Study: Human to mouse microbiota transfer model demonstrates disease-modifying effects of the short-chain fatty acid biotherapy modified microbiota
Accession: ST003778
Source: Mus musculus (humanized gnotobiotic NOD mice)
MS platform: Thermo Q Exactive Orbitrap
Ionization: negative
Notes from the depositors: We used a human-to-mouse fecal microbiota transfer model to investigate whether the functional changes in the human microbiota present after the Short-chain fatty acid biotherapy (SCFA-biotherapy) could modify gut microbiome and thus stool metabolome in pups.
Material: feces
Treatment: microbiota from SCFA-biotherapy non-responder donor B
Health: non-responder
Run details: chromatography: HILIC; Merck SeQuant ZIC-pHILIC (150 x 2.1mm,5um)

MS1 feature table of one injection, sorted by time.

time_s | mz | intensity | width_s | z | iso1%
865 | 201.1243 | 4.6e5 | 21 | - | -
866 | 194.0322 | 9.4e5 | 17 | 2 | 18
866 | 145.0504 | 5.1e5 | 58 | - | -
866 | 170.0457 | 4.2e5 | 26 | - | -
866 | 254.0782 | 3.8e5 | 13 | - | -
867 | 258.0708 | 1.0e6 | 25 | - | -
867 | 239.0771 | 9.7e5 | 34 | - | -
867 | 300.1390 | 4.6e5 | 18 | - | -
867 | 347.1451 | 3.2e5 | 17 | - | -
867 | 416.1740 | 3.2e5 | 36 | - | -
868 | 256.0936 | 5.0e5 | 38 | - | -
868 | 515.1732 | 3.2e5 | 20 | - | -
868 | 385.0437 | 3.0e5 | 30 | - | -
869 | 94.9805 | 2.5e6 | 55 | - | -
869 | 315.0718 | 7.7e5 | 15 | - | -
870 | 255.0507 | 1.4e6 | 34 | 1 | 16
870 | 390.0754 | 7.9e5 | 18 | - | -
870 | 430.1579 | 6.2e5 | 18 | - | -
870 | 300.1199 | 5.3e5 | 16 | - | -
870 | 187.0247 | 4.3e5 | 22 | - | -
870 | 190.0608 | 3.4e5 | 15 | - | -
871 | 261.0726 | 1.1e6 | 15 | - | -
871 | 311.0556 | 8.8e5 | 56 | - | -
871 | 176.0440 | 5.9e5 | 19 | - | -
871 | 395.0505 | 5.6e5 | 19 | - | -
871 | 123.0612 | 4.9e5 | 18 | - | -
871 | 197.0218 | 3.2e5 | 15 | - | -
871 | 334.1263 | 3.0e5 | 19 | - | -
872 | 249.0968 | 1.7e6 | 17 | - | -
872 | 266.0878 | 1.7e6 | 22 | 1 | 15
872 | 171.0297 | 3.0e5 | 41 | - | -
873 | 205.0714 | 1.1e6 | 42 | - | -
873 | 270.0609 | 9.5e5 | 25 | - | -
873 | 278.0880 | 8.0e5 | 26 | - | -
873 | 260.0770 | 6.3e5 | 73 | - | -
873 | 209.1041 | 3.3e5 | 15 | - | -
873 | 112.0514 | 2.8e5 | 16 | - | -
874 | 121.0293 | 1.1e6 | 20 | - | -
874 | 243.0619 | 9.3e5 | 27 | - | -
874 | 404.1786 | 8.6e5 | 17 | - | -
